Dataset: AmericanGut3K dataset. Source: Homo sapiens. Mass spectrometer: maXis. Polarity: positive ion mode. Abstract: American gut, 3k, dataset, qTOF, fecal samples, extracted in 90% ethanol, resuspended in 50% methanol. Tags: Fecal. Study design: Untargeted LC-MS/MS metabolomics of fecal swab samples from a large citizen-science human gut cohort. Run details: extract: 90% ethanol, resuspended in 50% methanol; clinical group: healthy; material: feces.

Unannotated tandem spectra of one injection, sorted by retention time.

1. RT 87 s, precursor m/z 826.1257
peak_mz: [138.0565,187.9453,204.0813,205.0959,243.9419,267.9444,351.9662,393.9695,404.3852,411.9836,413.9858,415.9768,444.9475,451.5470,558.0363,587.6608,622.0384,623.0220,644.9984,686.9684,691.0758,701.6972]
intensity: [8,5,5,14,6,6,5,5,5,7,5,6,6,6,8,6,100,15,5,6,5,5]

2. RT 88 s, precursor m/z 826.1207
peak_mz: [118.0560,189.0751,205.0969,212.9155,228.0943,250.9120,311.9435,328.8088,346.0726,395.9712,474.4936,477.9778,512.0288,540.0038,560.1139,622.0225,623.0334,627.2160,637.6544,644.0104,708.1118,737.6076]
intensity: [9,14,41,12,12,11,10,9,9,10,9,9,11,20,9,100,25,11,8,18,10,9]

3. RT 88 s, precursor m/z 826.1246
peak_mz: [117.0559,146.0604,188.0734,205.0707,205.0967,211.0562,228.0762,245.9323,267.9492,271.9675,332.9456,477.9447,487.0544,555.7214,570.5916,622.0255,623.0298,624.4603,640.1172,710.3755,756.3165,770.1416]
intensity: [5,10,15,7,48,5,6,5,7,5,7,5,5,5,6,100,16,5,5,5,5,6]

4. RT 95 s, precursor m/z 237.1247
peak_mz: [120.0781,135.0852,141.9469,144.0471,145.0882,162.0913,166.0858,171.0704,177.0517,181.8848,186.1283,190.0156,190.0872,191.0872,213.9174]
intensity: [20,9,7,9,12,17,40,6,5,8,10,5,100,31,10]

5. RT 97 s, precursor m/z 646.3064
peak_mz: [128.0694,169.1320,181.0744,191.1033,202.0825,294.0296,307.0888,316.1878,317.1929,331.1302,348.0041,413.0255,418.7516,423.5193,428.1848,437.9323,510.2214,511.2065,527.1296,594.5414,644.0092,646.3083]
intensity: [10,14,9,9,8,9,11,24,19,9,11,9,10,14,11,9,12,9,11,10,100,18]

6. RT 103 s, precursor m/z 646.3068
peak_mz: [169.1375,197.1256,202.0864,209.0542,209.0896,311.9488,313.8120,316.1546,316.1835,455.3127,510.2122,527.2471,528.2704,529.1074,544.0787,553.0987,588.1194,628.0816,643.4992,643.9250,644.0099,646.3089]
intensity: [14,9,5,5,8,5,6,5,9,5,5,4,4,5,6,6,6,5,5,6,100,35]

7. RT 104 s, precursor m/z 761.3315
peak_mz: [140.0708,144.1026,197.1198,203.0673,249.0283,252.8778,281.0850,316.1828,345.1115,396.9811,480.6587,504.0582,537.5008,538.0132,554.1209,594.0397,622.0207,624.2834,695.6227,706.1197,739.9759,761.3339]
intensity: [10,8,10,8,9,8,14,13,9,9,9,9,8,8,8,8,16,8,8,12,9,100]

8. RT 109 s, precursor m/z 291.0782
peak_mz: [91.0645,98.9988,105.0698,135.0569,143.1177,152.9297,158.0845,167.9925,177.0437,203.1017,210.0397,216.1109,221.0824,231.0833,232.0876,247.0862,251.0800,252.9730,289.0590,289.0895,289.1638,289.1873]
intensity: [14,9,7,8,10,11,10,8,9,11,7,10,7,9,7,7,9,9,7,100,7,16]

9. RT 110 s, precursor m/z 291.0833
peak_mz: [84.0446,100.0818,119.0826,136.0742,136.9943,170.9137,177.0494,185.0952,193.9034,201.1553,202.0243,203.0559,208.9709,223.0187,228.0892,231.0881,244.0213,248.0977,248.8954,289.0865,289.1952,291.0809]
intensity: [5,7,6,5,10,7,9,6,5,6,7,11,6,6,9,6,6,5,6,100,5,51]

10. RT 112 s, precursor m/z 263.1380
peak_mz: [84.0458,86.0924,87.0624,95.0846,118.0609,130.0684,150.0546,152.0688,158.0781,166.1343,173.1062,181.0987,183.0934,186.0388,198.0506,213.0840,236.1166,239.1486,245.0926,259.9119,261.1302,263.1387]
intensity: [6,19,8,6,8,9,13,7,13,5,7,7,8,6,7,6,6,11,5,12,100,33]

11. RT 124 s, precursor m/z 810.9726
peak_mz: [126.0564,128.0726,138.0544,139.0568,144.0686,168.0668,170.0816,188.0927,189.0919,204.0886,218.0651,403.1412,405.1593,406.1513,421.1414,422.1476,423.1592,545.7863,608.2260,676.3024,809.3103,810.9847]
intensity: [13,13,25,9,10,32,60,100,10,11,11,24,8,7,12,11,9,7,36,8,8,11]

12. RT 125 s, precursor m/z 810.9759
peak_mz: [126.0568,128.0690,129.0742,138.0547,168.0642,169.0683,170.0806,171.0832,182.0446,188.0909,200.0552,204.0868,206.1029,218.0672,236.0735,403.1334,405.1456,421.1442,423.1540,608.2321,609.2310,810.9688]
intensity: [20,22,7,28,30,7,53,9,15,100,10,17,6,22,6,19,16,21,17,58,17,8]

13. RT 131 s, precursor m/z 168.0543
peak_mz: [77.0408,79.0508,84.9561,85.9280,105.0360,110.0750,113.0318,121.0317,123.0440,124.0750,125.9881,126.0424,129.0063,133.0171,139.0521,146.0390,148.0555,155.0470,161.0024,163.0291,165.9898,168.0534]
intensity: [3,10,3,5,6,5,3,3,10,3,3,9,3,5,8,5,11,12,3,3,4,100]

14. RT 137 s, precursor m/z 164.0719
peak_mz: [80.9469,113.9627,117.0542,126.0601,133.9909,135.0924,136.0468,136.0751,139.9811,140.0726,164.0706]
intensity: [5,5,6,5,5,6,5,100,13,4,85]

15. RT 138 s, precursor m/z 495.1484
peak_mz: [115.0543,120.0819,138.0331,159.0908,171.1459,182.0805,183.0788,195.1120,196.0113,201.0829,201.1013,219.0133,241.1646,245.0583,251.0990,258.0998,267.1318,304.1304,313.1293,345.0734,357.0252,495.1453]
intensity: [7,16,7,6,7,13,9,9,10,7,6,8,8,9,6,6,7,8,7,7,7,100]

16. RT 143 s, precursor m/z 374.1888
peak_mz: [87.0417,99.0450,103.0384,103.0748,104.0423,119.0714,133.0856,147.0663,163.0964,177.1109,191.0917,207.1251,235.1160,236.1251,251.1507,279.1422,309.1568,310.1595,319.1361,355.1594,356.1643,372.1845]
intensity: [12,6,100,19,7,9,7,30,14,6,30,7,29,11,6,47,44,25,78,71,35,20]

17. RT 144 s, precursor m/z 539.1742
peak_mz: [86.0965,137.0573,142.0867,148.0912,158.0995,204.0798,207.0725,273.1086,279.0911,310.1532,314.1140,327.1284,340.0924,409.2085,419.2272,456.1260,460.1970,472.1357,522.3716,536.2421,536.2867,539.1720]
intensity: [10,6,7,6,7,7,6,7,8,8,6,6,6,8,13,5,5,6,6,9,6,100]

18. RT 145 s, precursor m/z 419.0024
peak_mz: [85.0298,86.0976,120.0839,127.0365,129.1101,147.9607,173.0855,186.0879,187.0712,200.9860,221.0156,227.9917,231.1150,231.1721,236.9799,237.0977,238.9828,286.1399,326.9870,327.9789,416.2154,419.0043]
intensity: [10,13,6,5,5,5,6,7,14,10,6,10,6,7,10,7,12,5,7,8,5,100]

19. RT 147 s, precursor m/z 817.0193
peak_mz: [162.0974,197.1147,217.9963,221.0163,223.0081,223.0776,238.9832,326.9980,408.1504,415.1359,416.0615,416.4899,417.9985,418.9995,420.0043,421.0019,423.0015,424.0062,447.2214,498.6574,618.9985,729.7264]
intensity: [11,8,8,16,10,9,10,12,8,8,8,8,11,100,32,71,38,8,10,8,8,9]

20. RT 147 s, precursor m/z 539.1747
peak_mz: [86.0949,117.0717,140.0671,167.0703,170.0848,175.9856,197.1289,219.0158,220.1057,228.1182,257.1328,280.9765,318.1886,347.1113,407.6560,412.1795,452.1081,467.0427,481.1740,507.5057,537.2418,539.1752]
intensity: [9,8,7,6,7,7,7,7,8,7,7,6,7,8,7,7,9,8,8,7,9,100]

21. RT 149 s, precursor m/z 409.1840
peak_mz: [349.1843,407.1888,409.1867]
intensity: [11,100,16]

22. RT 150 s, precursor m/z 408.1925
peak_mz: [349.1844,350.1863,351.1859,408.1924]
intensity: [56,9,3,100]

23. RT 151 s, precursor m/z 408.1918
peak_mz: [349.1837,350.1871,408.1925]
intensity: [52,7,100]

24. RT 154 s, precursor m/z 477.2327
peak_mz: [84.0845,120.0827,126.0544,132.1014,141.0576,161.0706,175.1228,215.1402,217.0803,221.9682,233.1510,268.1379,289.1194,297.1971,307.1250,315.1801,325.1391,343.1667,343.9733,423.2825,475.6700,477.2316]
intensity: [11,16,11,16,11,9,12,13,9,11,10,10,11,10,10,10,13,10,9,11,10,100]

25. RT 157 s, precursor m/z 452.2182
peak_mz: [393.2094,394.2137,452.2174]
intensity: [60,7,100]

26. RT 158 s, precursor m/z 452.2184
peak_mz: [393.2101,394.2141,452.2185]
intensity: [52,10,100]

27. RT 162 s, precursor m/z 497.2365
peak_mz: [100.0801,129.0947,136.0740,173.0104,183.0834,201.0861,207.1215,226.0837,229.1578,242.1183,253.1277,265.1689,384.2063,409.6842,437.2408,438.7095,451.0834,457.1318,481.2347,494.2411,495.2414,497.2361]
intensity: [1,2,2,1,2,1,1,1,1,1,1,1,1,2,3,2,1,1,1,1,14,100]

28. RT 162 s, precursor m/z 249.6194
peak_mz: [131.0446,135.0748,143.0020,145.0195,152.0628,157.0484,161.0659,163.0297,174.0692,183.0770,184.0803,186.1159,187.7968,189.0464,196.0860,205.0923,207.0538,215.0695,227.1050,228.1045,231.1725,233.0705]
intensity: [7,8,10,52,11,7,60,38,8,40,7,11,7,39,53,65,41,8,100,12,15,55]

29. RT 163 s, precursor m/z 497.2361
peak_mz: [437.2366,495.2417,497.2370]
intensity: [15,100,26]

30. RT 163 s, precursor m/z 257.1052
peak_mz: [119.0851,145.0151,205.0150,205.0858,222.1859,240.1964,241.2002,249.0400,257.1074]
intensity: [4,4,5,4,13,100,14,6,12]

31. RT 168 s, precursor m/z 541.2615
peak_mz: [481.2570,482.2599,539.2673,541.2615]
intensity: [17,5,100,84]

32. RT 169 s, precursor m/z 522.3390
peak_mz: [89.0598,133.0855,177.1120,221.1373,265.1656,309.1881,503.3060,504.3102,505.3124,520.3326,522.3395]
intensity: [47,52,25,6,4,4,100,22,6,92,5]

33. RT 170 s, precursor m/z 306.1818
peak_mz: [106.1342,124.0794,145.0700,149.0728,151.0945,162.1091,167.0799,170.0393,173.1136,181.1076,195.0862,229.1390,232.1242,233.1346,246.1357,259.1475,260.1118,261.1628,277.1667,282.1284,289.1621,306.1818]
intensity: [6,4,5,13,5,6,6,5,6,10,7,6,9,8,10,5,6,10,6,4,9,100]

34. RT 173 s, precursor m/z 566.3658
peak_mz: [89.0595,133.0859,177.1124,221.1391,547.3329,548.3361,564.3589,566.3658]
intensity: [28,34,13,5,72,17,100,6]

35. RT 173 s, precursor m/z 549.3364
peak_mz: [87.0449,89.0593,90.0625,131.0696,133.0859,134.0886,177.1120,178.1139,221.1386,265.1640,309.1909,353.2175,459.2817,503.3022,547.3322,549.3384]
intensity: [7,76,4,6,92,5,51,5,14,10,6,5,4,4,100,6]

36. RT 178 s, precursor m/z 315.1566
peak_mz: [86.0952,89.0602,133.0855,144.0802,159.1055,161.0149,161.0646,166.0866,174.0719,189.0448,210.1147,225.0800,233.0662,240.1110,243.0304,251.0743,271.1301,277.1028,293.1438,299.2112,313.1364,315.1579]
intensity: [4,3,4,4,3,3,4,4,6,6,4,4,4,5,3,5,6,8,6,4,3,100]

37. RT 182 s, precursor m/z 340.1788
peak_mz: [89.0589,111.0440,129.1049,133.0836,140.0848,144.0781,146.0632,154.0865,163.0306,166.0892,177.1140,182.0784,183.1233,205.0871,207.0543,264.1687,307.6715,337.6701,338.1049,338.1817,338.6558,340.1774]
intensity: [3,1,1,3,1,2,1,2,1,1,3,2,2,1,2,1,1,1,2,4,2,100]

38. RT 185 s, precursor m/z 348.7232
peak_mz: [80.0559,89.0596,102.0687,122.0630,124.0814,131.0711,133.0854,144.0769,155.0992,166.0898,168.1041,173.0927,177.1132,181.0636,199.1245,216.1037,221.1400,340.2048,347.1642,347.1899]
intensity: [13,100,12,5,9,4,75,12,11,16,5,4,36,10,19,4,14,7,7,4]

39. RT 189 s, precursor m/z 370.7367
peak_mz: [89.0595,90.0637,102.0666,124.0822,131.0723,133.0868,134.0929,144.0771,155.0983,164.1034,166.0902,168.1175,177.1119,188.1065,199.1262,221.1380,235.1452,280.1774,347.1771,362.2208,369.1472,369.2268]
intensity: [100,9,6,14,5,64,5,12,19,6,8,4,53,4,14,27,4,4,6,7,6,6]

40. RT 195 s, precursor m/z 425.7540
peak_mz: [89.0595,133.0852,144.0772,155.0986,166.0921,177.1124,188.1064,195.1210,199.1258,207.0498,210.1177,221.1385,222.1457,232.1310,243.1521,254.1406,373.2138,406.2506,406.7554,417.2393,417.7357,423.2444]
intensity: [100,91,27,13,29,37,26,10,11,11,28,15,9,26,11,21,9,29,10,64,11,11]

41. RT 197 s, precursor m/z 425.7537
peak_mz: [89.0587,102.9464,124.0870,133.0851,135.0969,144.0767,155.0992,166.0883,173.0813,174.0905,177.1107,188.1019,210.1185,217.1047,232.1308,253.1266,304.1052,337.1805,353.2125,417.2350,417.7444,424.1923]
intensity: [95,11,13,100,11,23,51,49,18,14,79,47,45,17,36,14,11,13,12,33,19,19]

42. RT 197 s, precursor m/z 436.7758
peak_mz: [80.0544,89.0598,102.0684,124.0805,133.0856,144.0773,146.0937,155.0994,166.0894,175.0938,177.1121,178.1161,188.1044,199.1248,210.1163,221.1380,232.1305,243.1504,254.1514,265.1618,428.2626,435.2188]
intensity: [8,100,6,6,89,12,5,11,17,10,42,9,14,10,11,29,7,10,5,8,12,50]

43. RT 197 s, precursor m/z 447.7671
peak_mz: [87.0455,89.0594,102.0663,133.0858,144.0769,155.0981,177.1128,178.1193,188.1046,210.1203,221.1382,232.1302,243.1556,254.1398,265.1621,276.1604,298.1690,395.7357,428.2634,439.2523,439.7593,440.2592]
intensity: [14,100,10,79,18,18,49,9,56,16,29,37,11,29,18,15,11,11,16,83,34,14]

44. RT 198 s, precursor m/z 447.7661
peak_mz: [89.0589,90.0642,133.0869,166.0908,177.1120,188.1037,199.1267,210.1185,221.1375,232.1302,254.1459,261.1303,298.1688,417.2368,428.2618,429.2627,436.7770,437.2743,439.2501,439.7596,440.2517,446.2379]
intensity: [100,9,92,47,48,36,16,32,29,23,23,12,10,23,32,14,26,9,53,35,13,12]

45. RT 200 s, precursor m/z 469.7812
peak_mz: [89.0599,133.0856,136.0736,144.0771,166.0891,177.1124,188.1052,195.0761,210.0894,210.1136,232.1325,254.1441,265.1601,276.1532,439.7626,450.2749,450.7732,458.7902,461.2673,461.7710,462.2592,467.2969]
intensity: [96,100,11,40,52,38,31,9,9,15,35,21,11,15,9,29,18,16,58,17,10,10]

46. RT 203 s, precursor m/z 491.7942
peak_mz: [89.0595,133.0852,134.0881,144.0744,145.0181,146.0942,155.1015,166.0883,177.1134,188.1049,210.1172,221.1390,232.1284,265.1688,276.1522,472.2877,472.7903,480.8087,481.3082,483.2780,483.7789,491.7932]
intensity: [100,75,9,14,6,8,11,19,34,31,42,14,15,7,8,23,18,14,9,63,28,20]

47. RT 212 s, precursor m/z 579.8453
peak_mz: [89.0591,133.0855,135.1055,144.0775,177.1103,188.1064,193.0510,219.1183,221.1423,232.1321,254.1414,353.2209,560.3403,563.2675,568.8558,569.3631,571.3331,571.8343,572.3368,577.3646,577.8779,579.8465]
intensity: [80,100,9,15,50,22,23,10,23,10,17,9,16,10,38,10,53,45,21,13,16,96]

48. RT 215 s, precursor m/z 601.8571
peak_mz: [87.0453,89.0596,133.0845,144.0780,146.0926,166.0881,177.1132,178.1147,199.1264,210.1174,221.1377,243.1513,255.1477,265.1638,309.1891,527.3009,590.8663,591.3683,593.3466,593.8623,599.8792,601.8560]
intensity: [12,100,88,12,12,10,58,10,10,29,14,20,10,17,15,10,22,11,53,25,13,74]

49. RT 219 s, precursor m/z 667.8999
peak_mz: [87.0409,89.0610,111.0740,133.0873,144.0796,149.0270,166.0873,175.0967,177.1115,193.0464,221.1382,527.3060,656.9034,657.4032,657.9076,658.4159,659.3836,659.8832,660.3935,665.4208,665.9249,667.8998]
intensity: [8,33,8,47,24,10,10,9,41,9,20,10,26,12,14,9,33,25,22,48,34,100]

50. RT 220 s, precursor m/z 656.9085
peak_mz: [87.0451,89.0591,102.0686,117.0906,124.0800,133.0849,159.1070,177.1115,199.1206,210.1154,221.1377,232.1369,243.1521,265.1586,334.1630,354.2076,516.2380,615.3491,653.8621,655.2733,655.3525,656.9030]
intensity: [46,93,17,22,24,83,13,100,14,20,18,18,18,16,15,14,15,15,15,16,56,27]

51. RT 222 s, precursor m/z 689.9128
peak_mz: [81.0332,87.0453,89.0595,107.0467,133.0852,136.0749,145.0250,155.0955,177.1143,188.0997,221.1328,265.1627,286.0979,397.2520,670.9415,678.9105,679.4164,681.4039,687.4253,687.9427,688.3285,689.9104]
intensity: [15,12,81,13,80,15,12,16,43,13,22,16,12,13,14,23,15,13,63,15,16,100]

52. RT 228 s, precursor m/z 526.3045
peak_mz: [80.0534,89.0591,133.0838,144.0763,146.0947,166.0928,173.0810,177.1133,188.1041,197.1053,199.1262,219.1186,221.1372,232.1290,254.1476,276.1598,280.1586,283.8279,298.1787,354.2191,437.2431,507.2732]
intensity: [12,100,29,38,9,30,9,27,20,13,18,10,24,16,12,9,9,10,14,12,10,11]

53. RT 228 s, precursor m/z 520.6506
peak_mz: [80.0545,89.0604,90.0624,102.0678,124.0797,131.0683,133.0857,134.0876,144.0816,146.0934,155.1006,177.1130,178.1143,188.1011,190.0975,199.1274,210.0568,210.1151,221.1411,232.1319,265.1443,371.2279]
intensity: [11,88,6,12,15,7,100,7,7,12,46,48,8,10,7,8,5,13,25,8,12,8]

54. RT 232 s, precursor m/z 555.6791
peak_mz: [89.0612,124.0810,133.0870,144.0825,155.0903,170.1589,175.0907,177.1111,187.0885,195.0985,199.1239,217.1045,221.1390,224.0605,236.1504,243.1568,245.1429,250.7261,293.1737,386.2292,497.2296,507.2801]
intensity: [92,13,100,12,11,11,16,30,13,15,14,14,30,13,12,31,14,13,11,11,15,14]

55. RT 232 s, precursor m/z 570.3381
peak_mz: [80.0556,89.0602,124.0808,133.0875,134.0913,144.0789,166.0926,168.1085,176.1051,177.1106,199.1246,221.1394,265.1570,273.1285,276.1579,309.1987,320.1182,331.1946,428.2325,450.2115,563.0120,565.3243]
intensity: [17,100,20,78,21,41,85,21,13,42,18,45,33,15,14,19,13,13,15,14,16,15]

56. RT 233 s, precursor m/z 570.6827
peak_mz: [80.0544,87.0460,89.0605,120.0783,123.0482,126.0913,133.0858,143.0694,144.0770,155.0950,157.0985,177.1114,179.0995,199.1220,229.1507,243.1441,255.1505,258.2309,265.1566,353.2342,537.2725,562.0435]
intensity: [26,15,100,14,12,16,81,12,23,16,16,53,13,24,16,27,14,14,18,12,15,12]

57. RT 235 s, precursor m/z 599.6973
peak_mz: [89.0599,117.0905,121.0988,133.0869,144.0796,155.0959,175.0829,177.1113,188.1026,221.1389,265.1611,296.1539,341.1069,346.1960,353.2226,375.1661,441.2822,481.2873,587.9460,592.3622,596.6705,597.3167]
intensity: [69,24,24,100,23,13,12,27,29,17,23,17,12,18,14,12,12,16,17,16,15,24]

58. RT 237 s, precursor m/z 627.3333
peak_mz: [87.0431,89.0610,126.0940,133.0881,150.0941,166.0912,177.1142,184.0941,254.1429,289.1490,291.1664,293.1815,294.1953,309.1759,357.2175,366.2268,609.3335,612.3610,624.0342,624.2443,624.3768,625.0275]
intensity: [16,33,13,28,32,21,19,14,12,16,45,18,14,17,14,17,12,14,100,12,26,17]

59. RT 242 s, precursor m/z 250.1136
peak_mz: [111.0862,115.9596,134.0475,135.0650,137.0607,160.9041,165.0235,182.0498,183.0515,191.1705,194.0518,226.8961,230.1218,250.1144]
intensity: [9,4,19,6,10,4,10,62,17,8,6,4,7,100]

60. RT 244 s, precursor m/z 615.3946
peak_mz: [102.0707,126.0889,133.0855,147.0732,152.0620,180.1028,181.1063,183.1371,201.1236,224.0440,244.9254,273.1325,289.2012,305.1827,556.2219,568.3034,581.2001,597.3828,612.2645,612.3636,613.3604,615.3890]
intensity: [7,8,28,7,7,100,25,21,12,7,7,8,9,26,11,8,8,34,17,15,29,10]

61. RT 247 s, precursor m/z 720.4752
peak_mz: [81.0317,89.0574,121.1003,131.0896,133.0832,139.1110,165.0932,165.1282,177.1057,180.1032,183.1419,201.1457,236.1672,245.1775,275.1777,378.2245,419.2404,427.2753,623.2176,703.4362,717.3995,720.4702]
intensity: [6,11,10,6,10,11,6,8,7,7,7,6,6,13,7,6,8,7,6,8,7,100]

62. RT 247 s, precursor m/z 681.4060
peak_mz: [86.0962,133.0883,164.1231,183.0873,343.0927,345.1900,353.0969,390.1689,422.6563,439.9950,529.7280,548.1254,576.0322,596.2350,596.4564,603.7033,635.6172,647.6448,653.7682,662.8942,679.4461,681.4039]
intensity: [7,5,4,5,5,5,5,5,4,5,7,5,5,5,4,5,5,4,4,5,7,100]

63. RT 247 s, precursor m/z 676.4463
peak_mz: [89.0579,133.0879,139.1131,166.0655,177.1121,183.1383,201.1474,210.1195,221.1358,254.1447,268.1586,282.0424,285.0688,287.1645,389.1698,404.1971,463.1718,479.2144,543.8384,553.3715,674.4398,676.4494]
intensity: [18,14,26,11,22,22,11,10,15,10,10,10,10,14,10,12,12,11,9,10,11,100]
